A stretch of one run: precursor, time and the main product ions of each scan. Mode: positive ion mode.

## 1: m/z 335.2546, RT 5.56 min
strong (>30%): 135.0765 206.1270
medium (5-30%): 207.1332 221.1168 223.1288 235.1347 238.1187 247.1298 259.1981 333.2045

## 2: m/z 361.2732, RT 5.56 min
strong (>30%): 359.2198
medium (5-30%): 189.1608 272.1721 286.3128 313.1778 314.1762 324.2273 341.1785 341.2033 353.7375

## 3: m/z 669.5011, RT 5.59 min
strong (>30%): 206.1289 335.2189 336.2216 357.2017 359.2188
medium (5-30%): 189.0474 228.1116 235.1303 358.2045 361.2397

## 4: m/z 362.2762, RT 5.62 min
strong (>30%): 157.1088 169.1053 206.1334 207.1004 247.1307 255.0632 278.1569 317.2099 335.2102 360.2211

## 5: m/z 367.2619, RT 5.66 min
strong (>30%): 131.0815 147.1383 207.0981 211.0596 221.1370 270.1118 318.2125 349.2678 365.1379 365.2253

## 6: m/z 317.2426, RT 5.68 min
strong (>30%): 109.0985 119.0850 131.0928 137.1014 195.1172 229.0742 270.2095 301.2152 315.1889 315.2314

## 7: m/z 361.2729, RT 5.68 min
strong (>30%): 173.1338 177.1096 191.1081 199.1428 232.1447 317.1727 324.2888 341.1677 341.2044 359.2195

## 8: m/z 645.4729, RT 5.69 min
strong (>30%): 335.2182
medium (5-30%): 207.0981 247.1290 248.1315 317.2075 318.2131 336.2207 351.1809
weak (<5%): 206.1265 235.1316

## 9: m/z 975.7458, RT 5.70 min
strong (>30%): 211.0627 229.0755 251.0936 333.1731 351.1836 369.1943
medium (5-30%): 269.1036 545.3134 627.3849 645.4022

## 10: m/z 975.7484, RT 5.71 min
strong (>30%): 229.0743 333.1737 351.1835 369.1938 505.2809
medium (5-30%): 211.0646 370.1942 627.3883 645.3979 663.4160

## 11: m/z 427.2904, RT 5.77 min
strong (>30%): 367.2257
medium (5-30%): 159.1144 307.1997 316.2245 356.2298 368.2254 369.2060 369.2283 409.2380 427.2906

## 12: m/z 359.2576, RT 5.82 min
strong (>30%): 230.1267 271.1308
medium (5-30%): 135.0777 150.0633 151.0353 189.0886 231.1308 247.1290 341.2071 357.2049

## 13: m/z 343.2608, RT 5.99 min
strong (>30%): 271.1684 325.2166 341.2075
medium (5-30%): 109.0988 159.0793 159.1170 169.1048 183.1169 203.1502 215.1060

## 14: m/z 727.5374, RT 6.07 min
strong (>30%): 361.2352 385.2376 386.2385 388.1984 389.2052 389.2763 390.2012
medium (5-30%): 159.1272 193.0223 357.2148

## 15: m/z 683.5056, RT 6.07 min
strong (>30%): 242.0863 268.1504 346.2455 361.2289 362.2351 375.1912 388.1967 389.3329 390.1919 571.1262

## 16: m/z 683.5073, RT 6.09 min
strong (>30%): 137.0972 217.1554 274.9541 321.2409 361.2384 389.2746 435.2472 480.1857 558.3323 576.3408

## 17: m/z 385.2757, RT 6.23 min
strong (>30%): 177.0509 253.1576 383.2068
medium (5-30%): 101.0630 165.1213 203.0429 257.1112 258.1549 335.2049 365.2149

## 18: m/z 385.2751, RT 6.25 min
strong (>30%): 177.0511 383.2178
medium (5-30%): 131.0864 178.0516 187.0705 226.9809 257.1092 257.1937 258.1567 367.2668

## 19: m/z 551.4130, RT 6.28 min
strong (>30%): 111.0369 153.0250 154.0630 199.0921 248.1170 380.1696 414.1762 439.7165 473.1827 500.2686

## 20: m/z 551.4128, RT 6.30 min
strong (>30%): 170.0146 179.1762 259.1159 271.1662 287.1549 313.1436 395.1651 425.2158 464.2613 507.1453

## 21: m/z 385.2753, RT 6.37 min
strong (>30%): 101.0052 177.0498 215.1461 218.1230 233.1165 241.9695 261.0890 327.1455 355.1806 366.1764

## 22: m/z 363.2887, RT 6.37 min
strong (>30%): 361.2344
medium (5-30%): 111.0875 161.1040 175.1487 192.1255 215.1437 221.1173 238.1683 319.1658 338.7191

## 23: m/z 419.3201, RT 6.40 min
strong (>30%): 110.9722 119.0084 120.8758 143.0836 249.1184 259.7083 375.1861 401.2250 404.1797 414.3634

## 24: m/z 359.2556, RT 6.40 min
strong (>30%): 193.0823 217.0831 229.0816 230.0794 231.0988
medium (5-30%): 121.1078 191.0693 233.1133 301.1909 353.1996

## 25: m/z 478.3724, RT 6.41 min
strong (>30%): 133.0875 152.0988 165.0269 197.0547 247.1125 284.8877 360.9900 366.0583 391.1854 402.2020

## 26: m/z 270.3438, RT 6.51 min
strong (>30%): 123.0800 135.0105 177.1258 191.0891 208.1175 223.2071 223.9300 224.9972 251.2164 261.0299

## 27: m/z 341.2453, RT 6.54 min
strong (>30%): 119.0925 124.0769 175.0425 195.1394 196.1388 267.1295 275.2041 338.2647 339.2376 339.2727

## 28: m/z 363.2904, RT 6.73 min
strong (>30%): 135.0770 175.0082 217.0813 223.1266 234.1614 299.2724 361.2338
medium (5-30%): 106.9899 147.0829 274.2343

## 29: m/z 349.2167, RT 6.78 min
strong (>30%): 113.0983 159.0108 187.1453 212.1515 233.0475 258.8409 291.0640 306.2926 347.1577 347.2547

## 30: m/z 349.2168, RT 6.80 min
strong (>30%): 95.0867 96.0359 159.1164 161.1281 195.1196 232.0557 240.9689 282.9076 303.2348 347.1355

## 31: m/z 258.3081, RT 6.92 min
strong (>30%): 144.0647 174.9448 191.1079 202.1187 207.1709 215.2059 224.9729 239.1257 239.2518 256.2702

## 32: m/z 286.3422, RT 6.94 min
strong (>30%): 284.3287
medium (5-30%): 105.0679 107.9674 141.1612 171.1157 217.1160 218.2698 250.1540 274.9097 284.2954

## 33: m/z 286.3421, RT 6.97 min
strong (>30%): 284.3310
medium (5-30%): 73.9906 111.1097 134.9985 135.0517 162.9009 174.0274 189.1625 230.9054 284.2898

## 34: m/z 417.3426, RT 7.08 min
strong (>30%): 101.0006 231.0691 319.9216 322.2711 350.9033 384.0148 384.7092 394.3141 405.8593 414.2153

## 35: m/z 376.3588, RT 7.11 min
strong (>30%): 145.1014 189.1497 235.1251 297.2355 298.1865 305.2437 307.1517 335.0442 340.8269 374.2781

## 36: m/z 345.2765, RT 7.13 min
strong (>30%): 213.1685 229.2496 240.2387 246.0778 259.1276 343.2251
medium (5-30%): 242.1948 242.3001 291.0706 343.6946

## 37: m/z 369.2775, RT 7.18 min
strong (>30%): 125.0833 132.0632 137.0949 162.1205 231.0578 255.2063 327.2076 352.0630 358.3329 367.2372

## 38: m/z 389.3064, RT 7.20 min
strong (>30%): 387.2474
medium (5-30%): 203.0087 250.1804 267.2032 274.1593 286.3127 315.1679 346.0631 349.1978 387.3335

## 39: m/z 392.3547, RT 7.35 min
strong (>30%): 221.1733 250.1777 374.3001
medium (5-30%): 220.1640 222.1807 236.1600 238.1781 290.2036 375.3080 390.2730

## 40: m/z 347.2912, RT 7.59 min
strong (>30%): 183.8624 230.1818 309.6717 345.2356
medium (5-30%): 129.0668 239.0317 267.2134 271.1435 338.1221 345.1932

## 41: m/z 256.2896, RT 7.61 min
strong (>30%): 88.0759 140.9238 151.1485 189.1627 191.1755 195.8670 214.9159 221.1650 236.1677 239.1492

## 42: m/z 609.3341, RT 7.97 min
strong (>30%): 133.0875 226.9524 332.3192 420.0124 476.2314 515.2460 550.2427 563.2561 591.2535 607.4056

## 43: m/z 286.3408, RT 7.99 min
strong (>30%): 243.2313 284.2952
medium (5-30%): 117.0951 158.8917 205.1979 223.1693 244.2321 270.1749 273.2231 284.3317

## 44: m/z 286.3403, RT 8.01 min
strong (>30%): 97.1021 116.1088 213.1774 220.9352 237.2384 243.2332 253.1053 267.1547 268.3022 284.2944

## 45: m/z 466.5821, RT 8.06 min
strong (>30%): 210.1409 239.1977 262.9147 263.1201 340.2914 353.2628 395.8226 400.2965 405.0718 463.7735

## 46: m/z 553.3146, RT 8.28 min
strong (>30%): 104.0615 191.1696 226.9452 299.1915 436.4523 464.2324 486.3755 518.3242 520.3283 539.0200

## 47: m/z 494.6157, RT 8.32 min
strong (>30%): 226.9545 257.7845 269.9623 288.9203 289.9269 305.9156 382.3263 413.2662 425.2888 492.5491

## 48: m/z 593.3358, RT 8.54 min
strong (>30%): 460.2296 533.2538 534.2577
medium (5-30%): 226.9422 312.3349 434.2478 461.2317 565.2938 590.3939 591.4109

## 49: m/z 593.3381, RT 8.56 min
strong (>30%): 460.2226 461.2359 505.2197 533.2531 534.2538 535.2452 591.3926
medium (5-30%): 434.2439 448.2044 492.2513

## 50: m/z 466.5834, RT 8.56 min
strong (>30%): 135.0594 155.0030 242.2817 245.9500 270.3120 332.9501 387.8587 453.4491 464.3305 464.3776

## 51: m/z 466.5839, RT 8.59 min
strong (>30%): 126.9482 175.0744 177.1127 220.9716 264.9376 273.9121 310.1402 459.6937 463.2756 463.8196

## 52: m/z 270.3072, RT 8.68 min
strong (>30%): 86.0868 129.9608 179.0934 184.9804 193.0856 199.0841 213.1419 230.1840 230.9877 241.8446

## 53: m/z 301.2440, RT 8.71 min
strong (>30%): 258.2549
medium (5-30%): 97.0979 188.1711 217.0024 235.1374 240.2383 257.2527 276.2609 293.0274 299.1730

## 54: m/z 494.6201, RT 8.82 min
strong (>30%): 109.0992 138.1375 226.9533 242.2215 274.8041 288.9214 356.9138 458.2298 462.2037 492.5470

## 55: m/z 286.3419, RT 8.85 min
strong (>30%): 284.2944
weak (<5%): 96.0845 135.0561 158.1539 193.2120 199.1057 220.9306 248.2440 269.2415 284.1570

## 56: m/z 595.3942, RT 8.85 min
strong (>30%): 311.2714 421.2449 493.2737 522.2967 567.2961 593.2731
medium (5-30%): 226.9554 461.2326 479.2350 494.2680

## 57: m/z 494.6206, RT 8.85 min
strong (>30%): 90.9780 226.9498 270.3184 320.8537 327.0671 348.2334 362.9175 460.2759 492.1237 492.5363

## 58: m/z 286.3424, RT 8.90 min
strong (>30%): 284.2944
medium (5-30%): 123.1142 154.1311 162.1169 163.1521 171.0842 220.9360 240.9161 259.1611 266.2559

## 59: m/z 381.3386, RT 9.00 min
strong (>30%): 109.1033 109.1265 165.1667 296.8645 314.2071
medium (5-30%): 158.9620 163.1121 226.9516 232.8419 315.8846

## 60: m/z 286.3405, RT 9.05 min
strong (>30%): 156.8416 208.0808 217.0822 220.9357 223.8742 245.9283 268.3073 272.7810 284.2942 284.3429

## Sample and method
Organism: Cyanobacteria
MS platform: maXis
Preparation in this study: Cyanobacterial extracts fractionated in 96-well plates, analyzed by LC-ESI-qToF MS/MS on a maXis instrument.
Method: LC-ESI-qToF MS/MS, maXis
Study: Cyanobacteria
